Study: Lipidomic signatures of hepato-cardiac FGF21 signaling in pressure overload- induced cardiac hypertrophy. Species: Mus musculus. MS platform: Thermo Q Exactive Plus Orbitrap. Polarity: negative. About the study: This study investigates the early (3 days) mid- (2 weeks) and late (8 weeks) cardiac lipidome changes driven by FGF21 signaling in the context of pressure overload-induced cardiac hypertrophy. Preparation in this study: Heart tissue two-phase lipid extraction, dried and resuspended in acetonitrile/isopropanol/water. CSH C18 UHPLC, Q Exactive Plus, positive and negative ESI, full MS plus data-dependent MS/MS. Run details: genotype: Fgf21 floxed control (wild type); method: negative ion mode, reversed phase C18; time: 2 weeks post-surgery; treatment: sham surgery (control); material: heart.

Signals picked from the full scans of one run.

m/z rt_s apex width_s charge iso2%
445.337 77 8.9e4 8 - -
479.034 77 8.9e4 10 - -
401.006 77 8.2e4 9 - -
305.023 77 8.0e4 13 - -
315.008 77 6.9e4 44 - -
511.040 77 6.7e4 11 - -
463.023 77 6.6e4 15 - -
1061.680 78 1.7e5 7 1 -
392.838 78 1.2e5 9 - -
506.325 78 1.0e5 9 - -
371.015 78 9.3e4 23 - -
223.019 78 8.7e4 7 - -
337.030 78 8.6e4 10 - -
188.092 78 6.7e4 9 - -
336.993 78 6.7e4 5 - -
612.261 78 6.6e4 4 - -
947.612 78 1.4e5 4 1 -
341.004 78 1.2e5 10 - -
405.017 78 1.0e5 14 - -
162.998 78 8.6e4 11 - -
455.014 78 8.1e4 16 - -
385.031 79 8.2e4 6 - -
212.997 79 7.6e4 11 - -
331.003 79 7.1e4 13 - -
204.989 79 7.1e4 14 - -
488.360 79 1.4e5 7 - -
295.228 79 1.4e5 7 - -
190.993 79 7.1e4 17 - -
299.260 80 1.2e5 8 - -
301.956 80 7.7e4 8 - -
453.275 80 7.5e4 5 - -
470.349 81 1.7e5 7 1 -
218.988 81 1.4e5 32 - -
715.276 81 7.4e4 12 - -
230.988 81 6.8e4 12 - -
215.845 81 3.1e5 27 - -
281.249 81 1.6e5 7 - -
229.861 81 1.3e5 28 - -
359.846 82 1.1e5 30 - -
401.881 82 2.1e5 25 1 -
287.904 83 2.2e5 28 - -
592.363 83 1.3e5 13 1 -
277.875 83 7.0e4 12 - -
584.358 84 2.5e5 7 1 -
390.269 84 7.0e4 6 - -
202.858 84 6.9e4 23 - -
219.832 85 1.2e5 24 - -
450.360 87 1.5e5 7 1 -
525.340 87 1.2e5 7 1 -
242.906 87 8.6e4 23 - -
684.410 88 9.4e4 7 - -
212.997 88 8.1e4 7 - -
417.876 88 8.0e4 21 - -
220.887 89 1.5e5 6 - -
466.294 94 1.2e5 7 - -
552.368 95 8.8e4 8 - -
438.299 96 6.5e4 7 - -
260.899 98 1.4e5 23 - -
199.864 98 8.9e4 23 - -
401.143 99 1.6e5 6 - -
456.833 99 7.7e4 25 - -
161.912 99 1.1e5 25 - -
202.856 101 3.4e5 25 - -
300.784 102 6.5e4 20 - -
256.906 102 2.5e5 24 - -
197.856 102 8.1e4 24 - -
218.988 104 1.2e5 8 - -
377.143 104 1.1e5 5 - -
358.848 104 8.4e4 8 - -
216.845 104 7.5e4 27 - -
212.997 105 8.8e4 4 - -
529.031 105 7.6e4 28 - -
611.034 105 6.8e4 26 - -
820.215 106 1.5e5 10 1 -
640.293 106 7.7e4 3 - -
406.146 107 1.9e5 5 1 -
671.286 107 1.0e5 8 1 -
314.861 107 9.9e4 14 - -
385.031 107 8.2e4 10 - -
162.998 107 7.9e4 28 - -
281.006 107 7.5e4 27 - -
248.999 107 6.9e4 60 - -
353.005 107 6.9e4 28 - -
477.018 107 6.5e4 15 - -
391.841 107 6.4e4 10 - -
682.340 107 3.7e5 8 1 -
472.365 107 2.0e5 9 1 -
218.988 107 1.3e5 219 - -
698.321 107 1.3e5 8 - -
585.352 107 8.4e4 7 - -
469.030 107 8.3e4 25 - -
223.019 107 7.0e4 26 - -
271.021 107 6.9e4 16 - -
154.991 107 6.7e4 26 - -
636.350 108 2.0e5 8 1 -
558.334 108 1.6e5 8 1 40
355.020 108 1.5e5 23 - -
819.217 108 1.4e5 9 - -
415.022 108 1.0e5 26 - -
180.991 108 8.8e4 11 - -
